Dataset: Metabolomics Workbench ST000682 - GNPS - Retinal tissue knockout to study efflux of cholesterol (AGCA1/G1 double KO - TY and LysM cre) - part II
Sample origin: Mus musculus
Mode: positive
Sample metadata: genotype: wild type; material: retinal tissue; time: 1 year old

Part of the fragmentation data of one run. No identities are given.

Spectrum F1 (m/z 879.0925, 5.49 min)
strong (>30%): 184.074
medium (5-30%): 185.076 876.773 125.000
weak (<5%): 854.576 875.768 754.544 86.098 568.342 184.962 550.331 569.342 692.525 551.333

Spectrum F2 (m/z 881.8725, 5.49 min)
strong (>30%): 879.577 184.074
medium (5-30%): 878.574 185.077 186.079
weak (<5%): 125.000 696.510

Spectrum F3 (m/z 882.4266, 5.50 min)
strong (>30%): 184.073 697.517 879.573 185.076
medium (5-30%): 186.078 878.575 696.506
weak (<5%): 187.083 879.768

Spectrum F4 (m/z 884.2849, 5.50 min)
strong (>30%): 882.584 699.536
medium (5-30%): 881.582 697.519 184.074
weak (<5%): 185.077 186.078 879.572 882.497

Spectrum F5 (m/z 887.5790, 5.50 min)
strong (>30%): 879.575 878.571 699.537 882.584 884.553
medium (5-30%): 184.074 881.579 702.552 697.522
weak (<5%): 880.580 701.524 185.078 627.530

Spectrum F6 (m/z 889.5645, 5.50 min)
strong (>30%): 878.574 879.577
medium (5-30%): 184.074 882.583 884.551 699.536 702.551 887.567 881.583
weak (<5%): 880.581 717.487 841.482 627.534 185.077

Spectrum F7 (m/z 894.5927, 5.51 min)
strong (>30%): 878.573 879.575
medium (5-30%): 184.073 717.483 884.549 882.578 699.532 841.473
weak (<5%): 702.554 880.564 887.575 841.503 882.612 881.589

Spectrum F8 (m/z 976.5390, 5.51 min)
strong (>30%): 916.528 976.537 878.571
medium (5-30%): 900.551 879.573 857.458 894.603 882.576 733.459
weak (<5%): 884.555 717.488 550.334 699.542 881.570

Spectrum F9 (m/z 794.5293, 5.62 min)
strong (>30%): 780.556
medium (5-30%): 184.074
weak (<5%): 609.530 185.077

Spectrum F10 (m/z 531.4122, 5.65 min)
strong (>30%): 219.175
medium (5-30%): 531.410 203.144 345.211
weak (<5%): 105.000 133.101 273.188 145.104 173.095 99.120 131.088 187.109 161.096 161.130

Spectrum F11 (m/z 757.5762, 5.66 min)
strong (>30%): 184.073
medium (5-30%): 718.587 185.076
weak (<5%): 717.587 755.154

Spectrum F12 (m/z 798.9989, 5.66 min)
strong (>30%): 757.562 219.176 756.555 784.561
medium (5-30%): 184.072 599.504
weak (<5%): 185.076 718.591 757.670 728.463 203.147 313.273 627.536

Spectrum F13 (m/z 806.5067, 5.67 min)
strong (>30%): 184.073 757.558 756.555 784.563
medium (5-30%): 219.174 185.076 784.510 803.993
weak (<5%): 599.503 186.078

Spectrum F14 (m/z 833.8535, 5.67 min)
strong (>30%): 806.558 813.532
medium (5-30%): 672.506 628.537 184.073 757.561
weak (<5%): 806.473 185.077 186.079 756.543 671.501 627.540 784.607 649.528

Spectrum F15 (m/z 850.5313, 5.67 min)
strong (>30%): 806.558 833.585 813.527
medium (5-30%): 792.549 672.509 695.501 184.073 628.539 757.559 185.077
weak (<5%): 186.076 756.542 671.505 834.503

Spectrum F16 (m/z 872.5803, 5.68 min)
strong (>30%): 858.508 854.570
medium (5-30%): 717.484 872.585 815.461
weak (<5%): 184.075 695.508 735.498 487.221

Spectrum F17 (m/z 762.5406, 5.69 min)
strong (>30%): 621.487 577.518 704.578 184.073
medium (5-30%): 703.573
weak (<5%): 745.578 185.076 745.511 685.564 311.257

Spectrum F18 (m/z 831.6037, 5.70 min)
strong (>30%): 184.073 792.557
medium (5-30%): 185.076 828.920

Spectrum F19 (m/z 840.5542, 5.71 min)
strong (>30%): 831.574
medium (5-30%): 840.542 782.560 184.073 699.512 580.532
weak (<5%): 185.076 697.510 781.548 698.515 579.534

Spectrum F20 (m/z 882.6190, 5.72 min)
strong (>30%): 880.585
medium (5-30%): 184.073 697.515
weak (<5%): 695.503 185.075 880.498

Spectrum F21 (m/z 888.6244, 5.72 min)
strong (>30%): 882.592 830.568 880.583
medium (5-30%): 888.617 184.073 697.517 703.556
weak (<5%): 882.509 185.076

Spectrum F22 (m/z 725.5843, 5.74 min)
strong (>30%): 666.486 542.493
weak (<5%): 723.250 146.981

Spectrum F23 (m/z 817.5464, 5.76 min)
strong (>30%): 750.567 817.550 219.175
medium (5-30%): 184.073 744.462 179.106 740.520 578.524
weak (<5%): 551.508 628.540 688.399 235.169 599.499 725.566

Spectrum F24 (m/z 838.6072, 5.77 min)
strong (>30%): 653.542 652.541
medium (5-30%): 651.537 697.519 780.558
weak (<5%): 817.554 342.309 835.875 341.305 750.566 184.073

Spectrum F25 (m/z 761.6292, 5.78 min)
strong (>30%): 703.577 597.489 738.515 184.073
medium (5-30%): 761.619 706.541 311.259
weak (<5%): 623.513

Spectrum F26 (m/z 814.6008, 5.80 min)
strong (>30%): 671.506 812.528 673.512
medium (5-30%): 756.557 627.533 385.275 672.508
weak (<5%): 184.074 629.547 386.277

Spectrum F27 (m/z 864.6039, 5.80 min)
strong (>30%): 814.533 864.597 673.511 806.572 756.554 671.501 812.520 651.533
medium (5-30%): 184.073 846.626 522.512 672.511 629.548 521.514

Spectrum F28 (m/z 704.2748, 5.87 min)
strong (>30%): 627.537 184.074
medium (5-30%): 185.077 341.307 577.521
weak (<5%): 686.566 125.000

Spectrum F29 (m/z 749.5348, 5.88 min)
strong (>30%): 744.556 729.594 184.073
medium (5-30%): 577.521
weak (<5%): 685.429 742.196 711.567

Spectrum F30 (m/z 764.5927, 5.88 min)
strong (>30%): 706.538 762.515
medium (5-30%): 623.502 184.073 621.487 577.519 744.557 729.591
weak (<5%): 749.590 579.528 337.275

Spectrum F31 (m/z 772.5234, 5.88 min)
strong (>30%): 706.541 764.555 623.505
medium (5-30%): 184.073 762.518 577.518 744.549 772.526 621.489 729.594
weak (<5%): 762.592 579.524 337.279

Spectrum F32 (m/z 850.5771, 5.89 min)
strong (>30%): 647.505 788.531
medium (5-30%): 603.535 651.534 782.567 184.074
weak (<5%): 832.581 763.458 730.595 337.279

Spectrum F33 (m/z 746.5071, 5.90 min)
strong (>30%): 728.525
medium (5-30%): 359.260 184.074 669.453 388.264 605.496 545.455
weak (<5%): 146.982 385.274 523.477 361.273 362.245 185.079 729.577

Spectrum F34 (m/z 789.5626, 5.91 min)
strong (>30%): 648.510 604.541
medium (5-30%): 746.522 728.525 647.504
weak (<5%): 603.538 359.258 184.074 731.596 605.496 388.264 669.451 385.275 545.457

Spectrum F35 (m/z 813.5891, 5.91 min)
strong (>30%): 628.540
medium (5-30%): 627.538 794.575 341.306 342.310
weak (<5%): 789.537 648.513 604.542 672.511 626.540 184.074 375.274 374.269 810.954

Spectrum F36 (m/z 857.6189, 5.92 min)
strong (>30%): 184.074
medium (5-30%): 185.076
weak (<5%): 854.853

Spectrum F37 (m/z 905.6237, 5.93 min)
strong (>30%): 627.537 628.540 857.591
medium (5-30%): 888.573 887.567 862.560 677.552 341.308
weak (<5%): 856.589 184.073 342.311

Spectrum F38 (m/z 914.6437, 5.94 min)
strong (>30%): 628.541 627.534
medium (5-30%): 906.605 905.587 856.586 857.590 888.572 904.582 905.536 729.586 887.566 184.074
weak (<5%): 862.560 677.551

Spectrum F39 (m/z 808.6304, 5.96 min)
strong (>30%): 184.073 185.076
medium (5-30%): 186.078 806.001 732.558
weak (<5%): 125.000 86.098

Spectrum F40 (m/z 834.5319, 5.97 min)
strong (>30%): 810.586
medium (5-30%): 184.074 808.579
weak (<5%): 185.078 625.519 186.079 649.514 207.999 810.516

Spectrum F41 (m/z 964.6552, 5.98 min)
strong (>30%): 810.583 834.585 906.602 834.521
medium (5-30%): 184.074 964.649 649.521 808.579
weak (<5%): 208.000 627.534 185.077 625.518 747.494 651.523

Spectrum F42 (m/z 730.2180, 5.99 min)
strong (>30%): 184.073 603.537
medium (5-30%): 185.077
weak (<5%): 712.597 124.999

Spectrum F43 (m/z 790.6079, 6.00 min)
strong (>30%): 732.555 754.537 730.597
medium (5-30%): 649.520 184.073 605.542 603.538 695.464 369.352 571.471
weak (<5%): 604.538 404.389 549.490 565.523

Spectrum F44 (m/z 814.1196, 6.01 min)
strong (>30%): 673.521
medium (5-30%): 806.573 629.543 184.073 628.539
weak (<5%): 627.533 342.309

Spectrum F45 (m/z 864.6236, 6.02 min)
strong (>30%): 806.569 723.534
medium (5-30%): 828.555 184.073 769.480 645.488
weak (<5%): 385.273

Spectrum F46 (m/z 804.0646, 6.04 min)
strong (>30%): 603.534 764.540 623.504 792.569
medium (5-30%): 734.561 184.072 775.547 651.525
weak (<5%): 339.288 733.551 733.581

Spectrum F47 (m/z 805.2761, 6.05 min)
strong (>30%): 603.532 764.543 623.505 792.568 184.073
medium (5-30%): 651.530 734.565 775.548
weak (<5%): 782.565 746.479 622.487 732.570 783.555 784.581

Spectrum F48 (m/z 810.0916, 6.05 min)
strong (>30%): 184.073 806.567 185.077 805.558
medium (5-30%): 603.535 186.078 764.541 623.505 792.570 804.553 625.518 734.563
weak (<5%): 651.538 187.080

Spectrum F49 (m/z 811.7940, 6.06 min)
strong (>30%): 809.581
medium (5-30%): 184.073 627.536 185.076 186.077 806.569 626.525
weak (<5%): 625.521 187.081 341.306 603.532 805.558 623.509 764.572

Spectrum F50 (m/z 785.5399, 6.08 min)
strong (>30%): 184.073 782.573
medium (5-30%): 185.077 186.077
weak (<5%): 125.000 496.337 783.078 526.336 187.080

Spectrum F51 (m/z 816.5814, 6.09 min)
strong (>30%): 758.571 785.582 675.526 627.535 631.557
medium (5-30%): 184.073 782.567 799.557 630.553 783.573 674.524 629.547
weak (<5%): 673.520 341.306

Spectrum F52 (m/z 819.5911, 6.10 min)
strong (>30%): 758.571 816.559 675.527 627.534 631.560
medium (5-30%): 184.074 785.585 630.554 782.574 732.556 783.574 674.526
weak (<5%): 629.550 761.581

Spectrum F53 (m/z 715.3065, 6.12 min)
strong (>30%): 703.570 184.073
medium (5-30%): 682.565 520.509 700.572 264.269
weak (<5%): 502.504 685.578 683.477 538.529 574.499 680.384 600.527

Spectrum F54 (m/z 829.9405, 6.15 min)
strong (>30%): 758.570 184.073 800.584
weak (<5%): 496.336 502.324 756.136 627.525 800.663 615.542

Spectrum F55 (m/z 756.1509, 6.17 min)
strong (>30%): 746.527 690.534
medium (5-30%): 383.258 549.491 184.073 364.261 605.497
weak (<5%): 575.502 385.277 362.248 615.534 623.491 623.518

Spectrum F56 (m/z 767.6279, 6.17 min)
strong (>30%): 626.514
medium (5-30%): 624.508 625.512
weak (<5%): 746.526 623.502 690.540 756.557

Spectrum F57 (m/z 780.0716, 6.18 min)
strong (>30%): 772.529 626.513 385.273
medium (5-30%): 767.534 388.261 651.538 631.511 721.481 624.509 625.509 597.484 184.072
weak (<5%): 623.509 575.500

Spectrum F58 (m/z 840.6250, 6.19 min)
strong (>30%): 699.534 782.571
medium (5-30%): 780.554
weak (<5%): 655.557 184.073 772.532

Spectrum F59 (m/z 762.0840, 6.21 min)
strong (>30%): 722.517 359.260 364.262
medium (5-30%): 581.492 184.074 266.284 279.269 185.077
weak (<5%): 186.077 201.164 704.497 482.267 438.301 131.086

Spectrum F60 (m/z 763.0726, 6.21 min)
strong (>30%): 722.510 359.257
medium (5-30%): 184.074 364.262 581.491 623.495 186.079 185.076
weak (<5%): 266.285 279.270 577.518 704.514 201.165 482.260
